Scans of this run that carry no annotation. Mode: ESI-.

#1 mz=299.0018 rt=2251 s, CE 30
[99.924:22]|[115.919:14]
[116.927:12]|[136.909:13]
[165.016:11]|[181.011:35]
[181.896:28]|[183.912:100]
[187.941:41]|[194.822:18]
[195.774:10]|[197.005:17]
[209.006:43]|[225.001:55]
[231.933:16]|[233.117:10]
[252.996:82]|[271.007:54]

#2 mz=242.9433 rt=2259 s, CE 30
[78.958:5]|[115.919:7]
[118.964:5]|[130.982:9]
[146.960:100]|[152.903:8]
[158.977:10]|[174.955:98]
[189.007:12]

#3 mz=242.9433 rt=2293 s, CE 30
[115.919:5]|[118.965:5]
[130.982:14]|[146.960:100]
[152.903:6]|[158.977:7]
[174.955:87]|[189.007:13]

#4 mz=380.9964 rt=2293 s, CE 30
[52.082:35]|[57.046:37]
[77.910:40]|[103.919:42]
[130.991:57]|[180.987:71]
[230.986:100]|[267.050:51]

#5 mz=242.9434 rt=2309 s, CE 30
[115.919:10]|[118.965:6]
[130.982:10]|[146.960:100]
[152.903:5]|[158.977:11]
[174.955:92]|[189.007:14]

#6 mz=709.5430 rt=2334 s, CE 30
[63.939:65]|[174.955:94]
[281.250:100]|[335.906:74]
[424.249:85]|[590.380:93]
[706.825:90]

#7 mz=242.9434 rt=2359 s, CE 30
[115.919:6]|[118.965:6]
[130.982:12]|[146.960:99]
[158.977:6]|[174.955:100]
[189.008:15]

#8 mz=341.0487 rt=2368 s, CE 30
[101.951:8]|[102.947:11]
[136.908:16]|[145.940:14]
[146.937:18]|[207.063:23]
[210.948:12]|[223.058:41]
[224.860:12]|[225.000:8]
[239.054:22]|[251.053:55]
[267.048:47]|[268.851:20]
[295.043:90]|[313.053:100]
[314.055:11]|[341.047:9]

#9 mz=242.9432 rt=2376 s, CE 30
[115.919:5]|[118.965:6]
[130.982:10]|[146.960:100]
[152.902:7]|[158.977:8]
[174.955:83]|[189.007:16]

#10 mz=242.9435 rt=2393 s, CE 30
[115.919:8]|[118.965:6]
[130.982:9]|[146.960:97]
[152.904:8]|[158.977:6]
[174.955:100]|[189.007:16]

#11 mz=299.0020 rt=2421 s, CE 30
[99.924:16]|[103.918:13]
[115.919:23]|[136.908:21]
[144.922:15]|[166.909:17]
[178.127:14]|[181.011:26]
[181.896:36]|[183.913:88]
[184.919:12]|[187.941:27]
[197.006:23]|[208.841:12]
[209.006:40]|[225.001:61]
[252.996:100]|[271.006:78]

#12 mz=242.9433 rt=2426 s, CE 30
[115.919:5]|[130.982:9]
[146.960:99]|[152.903:9]
[158.977:8]|[174.955:100]
[175.958:4]|[189.007:13]

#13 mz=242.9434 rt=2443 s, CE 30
[115.919:4]|[118.965:5]
[122.893:4]|[130.982:12]
[146.960:94]|[152.904:10]
[158.977:8]|[174.955:100]
[189.007:15]

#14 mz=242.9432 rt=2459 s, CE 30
[78.958:7]|[103.919:4]
[115.919:7]|[130.982:13]
[146.960:100]|[152.903:9]
[158.977:10]|[174.955:94]
[189.007:18]

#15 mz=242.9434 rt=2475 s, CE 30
[115.919:6]|[118.965:8]
[130.982:10]|[146.960:100]
[152.903:7]|[158.977:9]
[174.932:4]|[174.955:88]
[189.007:11]

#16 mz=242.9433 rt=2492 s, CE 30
[115.919:10]|[118.965:6]
[130.982:12]|[146.960:100]
[152.904:6]|[158.976:5]
[174.955:96]|[189.007:15]

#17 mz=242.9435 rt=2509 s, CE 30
[78.958:5]|[115.919:6]
[118.964:4]|[130.982:9]
[146.960:91]|[152.903:9]
[158.977:5]|[174.955:100]
[189.007:12]

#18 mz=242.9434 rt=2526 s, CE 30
[61.987:4]|[78.957:6]
[115.919:5]|[124.890:4]
[130.982:10]|[146.960:100]
[152.903:10]|[158.977:7]
[174.955:95]|[189.007:12]

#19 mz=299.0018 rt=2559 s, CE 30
[99.924:14]|[103.918:17]
[115.919:19]|[117.906:9]
[136.909:21]|[158.016:12]
[181.011:28]|[181.896:48]
[183.912:96]|[187.940:28]
[194.823:12]|[209.005:57]
[215.838:14]|[218.923:14]
[225.001:59]|[231.931:22]
[252.996:100]|[271.007:81]

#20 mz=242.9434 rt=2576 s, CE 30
[115.919:6]|[130.982:6]
[146.960:98]|[152.904:11]
[158.977:6]|[174.955:100]
[175.957:5]|[189.007:10]

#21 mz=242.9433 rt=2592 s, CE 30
[78.957:4]|[115.919:8]
[118.965:6]|[124.890:4]
[130.982:11]|[146.960:100]
[152.903:8]|[158.976:10]
[174.955:95]|[189.007:14]

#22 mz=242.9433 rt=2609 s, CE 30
[115.919:9]|[130.982:9]
[146.960:93]|[152.903:9]
[152.957:6]|[158.977:12]
[174.955:100]|[182.954:4]
[189.007:10]

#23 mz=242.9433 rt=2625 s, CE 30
[78.957:4]|[115.919:12]
[118.964:7]|[130.982:10]
[146.960:100]|[152.903:8]
[158.977:8]|[174.955:97]
[189.007:10]

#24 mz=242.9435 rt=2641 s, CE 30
[103.918:5]|[115.919:4]
[124.890:6]|[130.983:7]
[135.119:4]|[143.907:6]
[146.960:95]|[152.903:12]
[158.977:10]|[174.955:100]
[189.007:15]|[196.969:4]

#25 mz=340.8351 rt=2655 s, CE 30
[92.919:9]|[102.947:20]
[103.919:8]|[136.908:30]
[144.942:9]|[146.937:31]
[180.898:12]|[207.063:11]
[210.949:9]|[223.058:36]
[224.860:32]|[225.001:9]
[239.053:19]|[251.053:52]
[267.049:46]|[268.849:22]
[295.043:80]|[313.053:100]

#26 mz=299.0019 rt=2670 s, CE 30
[61.987:9]|[99.924:20]
[103.918:10]|[115.919:11]
[120.090:10]|[135.041:9]
[165.016:11]|[166.910:11]
[181.011:16]|[181.896:31]
[183.912:99]|[187.941:35]
[197.007:13]|[209.007:48]
[225.001:52]|[252.997:100]
[270.931:9]|[271.006:64]

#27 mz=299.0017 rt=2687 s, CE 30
[61.987:12]|[99.925:14]
[103.919:13]|[115.919:13]
[136.909:16]|[164.845:11]
[165.016:16]|[181.011:30]
[181.896:44]|[183.912:100]
[187.941:42]|[194.822:13]
[209.006:48]|[225.001:62]
[231.931:21]|[252.996:93]
[271.006:75]|[271.965:11]

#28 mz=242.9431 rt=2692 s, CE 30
[60.020:4]|[115.919:9]
[118.965:6]|[130.982:8]
[146.960:100]|[152.903:7]
[174.955:85]|[189.007:12]

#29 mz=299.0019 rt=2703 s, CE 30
[61.987:16]|[75.011:7]
[99.924:13]|[115.919:15]
[136.908:15]|[143.951:11]
[145.191:11]|[165.015:13]
[166.909:10]|[181.011:24]
[181.896:37]|[183.912:100]
[187.941:33]|[209.005:59]
[210.948:10]|[225.000:49]
[252.996:94]|[271.006:63]

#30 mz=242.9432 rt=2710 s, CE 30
[115.919:6]|[122.893:6]
[124.890:7]|[130.982:8]
[143.908:6]|[146.960:100]
[152.903:6]|[174.955:77]
[189.007:13]|[214.192:5]

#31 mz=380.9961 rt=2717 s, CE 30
[52.023:59]|[61.987:81]
[61.997:55]|[146.937:100]
[159.071:67]|[352.056:90]

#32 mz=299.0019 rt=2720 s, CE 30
[61.987:17]|[96.940:11]
[99.924:19]|[105.119:13]
[115.919:25]|[127.164:12]
[165.016:18]|[181.010:42]
[181.896:40]|[183.913:88]
[187.941:50]|[197.007:29]
[209.006:58]|[225.001:73]
[231.930:18]|[252.996:100]
[271.006:97]|[296.075:16]

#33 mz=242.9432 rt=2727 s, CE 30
[75.922:5]|[118.965:9]
[130.022:5]|[130.981:7]
[146.960:94]|[152.903:12]
[157.972:6]|[158.977:8]
[174.955:100]|[189.007:16]
[189.094:5]

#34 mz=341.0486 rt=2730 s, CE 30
[102.947:11]|[136.908:24]
[145.941:8]|[146.937:16]
[180.898:8]|[207.063:23]
[210.948:11]|[223.058:31]
[224.861:31]|[225.001:11]
[239.052:18]|[251.053:56]
[267.049:58]|[268.850:14]
[295.043:90]|[296.046:13]
[313.053:100]|[314.055:9]

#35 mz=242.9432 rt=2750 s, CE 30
[115.919:11]|[122.892:6]
[130.982:9]|[146.960:100]
[152.903:7]|[152.957:9]
[158.978:6]|[165.178:5]
[174.955:83]|[189.007:16]
[218.180:5]

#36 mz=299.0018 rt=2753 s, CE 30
[99.924:9]|[103.919:12]
[115.919:15]|[130.052:10]
[136.908:17]|[175.981:8]
[181.011:26]|[181.896:33]
[183.912:100]|[187.941:33]
[197.006:13]|[209.006:35]
[210.948:12]|[225.000:53]
[231.931:14]|[252.996:88]
[257.913:13]|[271.007:56]

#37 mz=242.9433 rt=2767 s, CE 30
[52.077:4]|[61.079:5]
[61.987:6]|[78.957:5]
[115.919:16]|[118.964:6]
[130.982:10]|[146.960:100]
[152.903:15]|[158.977:13]
[174.955:98]|[189.007:10]

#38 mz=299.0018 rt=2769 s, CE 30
[69.884:9]|[87.047:9]
[99.924:20]|[103.919:13]
[115.919:15]|[165.015:9]
[181.010:19]|[181.896:30]
[183.912:100]|[184.920:12]
[187.941:37]|[197.005:16]
[201.923:12]|[209.005:48]
[225.000:42]|[231.931:10]
[252.996:88]|[271.006:80]

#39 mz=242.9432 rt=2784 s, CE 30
[115.919:12]|[118.964:8]
[122.892:8]|[130.983:10]
[146.960:100]|[152.903:9]
[152.958:7]|[158.977:9]
[174.955:95]|[189.007:18]

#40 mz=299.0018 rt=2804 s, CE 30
[61.053:7]|[61.987:14]
[99.924:10]|[115.919:22]
[165.016:15]|[166.909:9]
[181.011:27]|[181.896:34]
[183.912:100]|[187.940:30]
[197.006:11]|[209.007:44]
[225.001:61]|[239.182:9]
[252.996:90]|[271.006:64]
[271.968:16]

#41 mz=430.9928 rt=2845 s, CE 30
[50.090:25]|[51.031:21]
[58.775:25]|[85.320:29]
[91.575:100]|[113.456:34]
[118.367:27]|[187.652:29]
[213.489:30]|[222.081:34]
[415.046:31]

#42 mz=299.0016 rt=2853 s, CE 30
[61.987:13]|[99.924:14]
[115.919:11]|[136.908:12]
[143.857:10]|[144.922:10]
[166.910:11]|[181.010:22]
[181.897:40]|[183.912:100]
[187.940:44]|[201.925:12]
[208.840:13]|[209.006:58]
[210.951:9]|[225.000:56]
[252.996:99]|[271.006:65]

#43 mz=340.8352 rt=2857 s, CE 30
[102.947:14]|[103.919:9]
[136.908:22]|[146.937:26]
[147.939:8]|[180.899:10]
[207.064:12]|[210.949:9]
[223.058:35]|[224.861:26]
[225.000:9]|[239.053:16]
[251.053:55]|[267.049:59]
[268.850:21]|[295.043:94]
[312.842:8]|[313.054:100]

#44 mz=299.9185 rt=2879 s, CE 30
[99.924:16]|[115.919:17]
[117.068:8]|[143.951:8]
[165.015:8]|[166.909:17]
[181.010:7]|[181.897:40]
[182.904:8]|[183.912:100]
[187.941:23]|[201.921:11]
[209.005:19]|[225.000:20]
[252.996:35]|[254.001:7]
[264.942:8]|[271.007:25]

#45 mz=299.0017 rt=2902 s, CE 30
[99.924:14]|[103.919:16]
[115.919:12]|[132.078:9]
[136.908:13]|[165.015:13]
[166.909:11]|[181.011:22]
[181.896:36]|[183.912:100]
[187.941:29]|[195.172:9]
[197.006:13]|[209.005:58]
[210.950:8]|[225.001:52]
[252.996:88]|[271.007:70]

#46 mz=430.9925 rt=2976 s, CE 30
[99.924:43]|[111.149:40]
[208.041:43]|[217.051:46]
[230.985:100]

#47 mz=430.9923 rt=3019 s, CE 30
[71.880:57]|[86.025:63]
[120.004:69]|[134.011:53]
[146.006:57]|[206.940:59]
[230.986:100]|[356.884:67]
[360.044:61]

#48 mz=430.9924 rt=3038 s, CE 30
[50.076:22]|[65.855:29]
[91.574:100]|[111.291:24]
[185.885:38]|[207.434:30]

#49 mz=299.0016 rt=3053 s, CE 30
[61.987:8]|[99.924:13]
[103.918:12]|[108.935:9]
[115.919:25]|[165.016:18]
[165.811:8]|[181.011:28]
[181.896:21]|[183.912:69]
[187.940:29]|[197.006:16]
[209.006:66]|[220.236:8]
[225.001:63]|[231.931:9]
[252.996:100]|[271.007:90]

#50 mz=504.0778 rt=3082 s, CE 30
[72.918:15]|[102.947:38]
[105.044:13]|[132.844:13]
[146.937:100]|[150.882:14]
[190.927:48]|[205.161:13]
[210.029:12]|[243.877:14]
[261.891:29]|[303.936:16]
[345.985:26]|[353.018:27]
[377.272:16]|[388.029:32]
[430.076:95]|[448.086:48]

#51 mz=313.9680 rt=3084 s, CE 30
[85.090:86]|[183.911:82]
[234.251:100]|[267.049:87]

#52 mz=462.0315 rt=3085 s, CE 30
[101.130:17]|[110.973:17]
[133.094:13]|[146.938:20]
[170.868:17]|[261.891:60]
[303.939:35]|[345.983:38]
[388.031:100]

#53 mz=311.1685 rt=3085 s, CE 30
[103.918:5]|[119.088:5]
[174.955:9]|[311.168:100]

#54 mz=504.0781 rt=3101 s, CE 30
[83.872:14]|[102.947:53]
[106.879:16]|[146.937:99]
[190.927:52]|[261.891:27]
[270.906:18]|[345.984:48]
[384.873:20]|[388.032:36]
[405.455:19]|[430.078:100]
[431.077:23]|[448.085:52]

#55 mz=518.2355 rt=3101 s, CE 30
[103.919:32]|[131.990:24]
[134.852:24]|[142.906:22]
[204.995:27]|[260.999:25]
[382.095:26]|[385.258:100]
[415.231:91]|[416.236:67]
[429.248:60]|[473.236:60]
[518.233:42]

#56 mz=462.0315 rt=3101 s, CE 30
[97.096:12]|[98.958:12]
[246.931:14]|[261.890:27]
[345.983:35]|[355.696:15]
[388.031:100]|[406.041:35]
[425.828:13]

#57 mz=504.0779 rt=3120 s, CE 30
[61.945:11]|[102.947:28]
[103.919:15]|[146.937:86]
[190.928:61]|[216.780:14]
[261.890:30]|[303.936:23]
[338.300:14]|[338.999:22]
[345.983:52]|[388.030:44]
[389.373:13]|[412.061:17]
[430.078:100]|[448.089:42]
[483.927:18]

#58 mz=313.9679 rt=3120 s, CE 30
[93.964:31]|[136.910:37]
[219.224:40]|[267.048:100]
[303.064:42]

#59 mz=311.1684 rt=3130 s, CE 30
[71.053:6]|[115.920:6]
[136.908:6]|[183.011:10]
[246.750:6]|[311.168:100]

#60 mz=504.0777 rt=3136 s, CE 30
[53.083:15]|[92.928:15]
[102.947:41]|[105.866:16]
[138.980:16]|[146.937:67]
[190.928:70]|[241.862:16]
[255.033:16]|[261.889:38]
[345.983:24]|[388.025:25]
[389.030:18]|[412.062:16]
[430.077:100]|[448.084:49]
[458.819:18]

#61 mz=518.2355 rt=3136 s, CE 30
[56.955:17]|[95.952:20]
[103.918:25]|[122.995:23]
[147.102:21]|[240.148:24]
[385.258:73]|[415.231:100]
[416.234:35]|[429.248:47]
[473.237:59]|[512.654:31]
[518.229:57]

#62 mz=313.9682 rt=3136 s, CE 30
[61.987:97]|[74.050:56]
[87.026:59]|[161.164:58]
[244.934:87]|[267.046:100]

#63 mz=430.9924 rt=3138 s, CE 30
[60.078:60]|[82.012:73]
[86.027:75]|[115.919:64]
[120.921:67]|[193.196:71]
[230.986:100]|[251.243:77]

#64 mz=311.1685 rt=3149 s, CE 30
[53.053:5]|[74.883:6]
[115.919:6]|[135.868:7]
[183.011:6]|[311.168:100]

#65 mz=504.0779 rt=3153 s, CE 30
[102.947:66]|[146.937:100]
[148.090:21]|[190.928:54]
[225.862:24]|[261.891:46]
[303.937:44]|[324.366:23]
[345.984:41]|[388.031:55]
[430.076:92]|[448.088:42]

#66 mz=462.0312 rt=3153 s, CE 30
[244.143:16]|[244.283:16]
[261.891:28]|[303.935:23]
[345.983:45]|[388.030:100]
[389.035:27]|[406.039:29]

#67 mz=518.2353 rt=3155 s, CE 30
[55.959:22]|[150.044:26]
[192.893:22]|[385.258:53]
[415.232:93]|[416.238:54]
[429.247:100]|[473.236:81]
[518.235:61]

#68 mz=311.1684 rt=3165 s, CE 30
[71.978:6]|[103.919:8]
[108.890:6]|[158.975:8]
[174.955:11]|[207.913:7]
[268.334:8]|[275.240:7]
[309.321:7]|[311.168:100]

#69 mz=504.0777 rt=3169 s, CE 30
[76.090:12]|[102.947:31]
[146.937:71]|[190.927:33]
[261.890:29]|[303.936:18]
[311.082:15]|[345.982:37]
[369.456:15]|[388.033:21]
[430.078:100]|[431.077:20]
[448.086:55]

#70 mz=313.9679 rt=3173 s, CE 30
[58.016:58]|[91.024:49]
[193.239:57]|[245.837:61]
[267.049:100]|[293.971:65]

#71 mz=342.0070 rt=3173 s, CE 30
[102.947:66]|[103.919:15]
[136.908:30]|[138.905:22]
[146.937:100]|[166.909:14]
[181.897:19]|[183.912:49]
[190.928:37]|[207.063:17]
[223.059:45]|[239.052:14]
[251.054:49]|[267.048:41]
[295.044:69]|[296.044:20]
[313.054:75]|[314.055:34]

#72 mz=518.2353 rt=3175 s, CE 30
[57.963:19]|[60.022:19]
[78.012:23]|[174.955:29]
[208.942:22]|[234.099:23]
[251.060:21]|[385.258:55]
[386.267:24]|[415.233:100]
[416.237:29]|[417.247:30]
[429.248:100]|[473.237:60]
[518.237:72]

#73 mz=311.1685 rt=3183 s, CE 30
[54.085:5]|[66.000:6]
[169.039:7]|[183.010:13]
[228.172:7]|[311.168:100]

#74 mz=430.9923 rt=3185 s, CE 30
[139.006:91]|[155.079:79]
[168.820:100]|[223.047:86]
[255.299:99]

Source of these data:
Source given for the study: Reticulitermes speratus
MS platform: Q Exactive
Run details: isolate: PKMC_MT548; organism: Reticulitermes speratus; tissue: Primary king midgut content
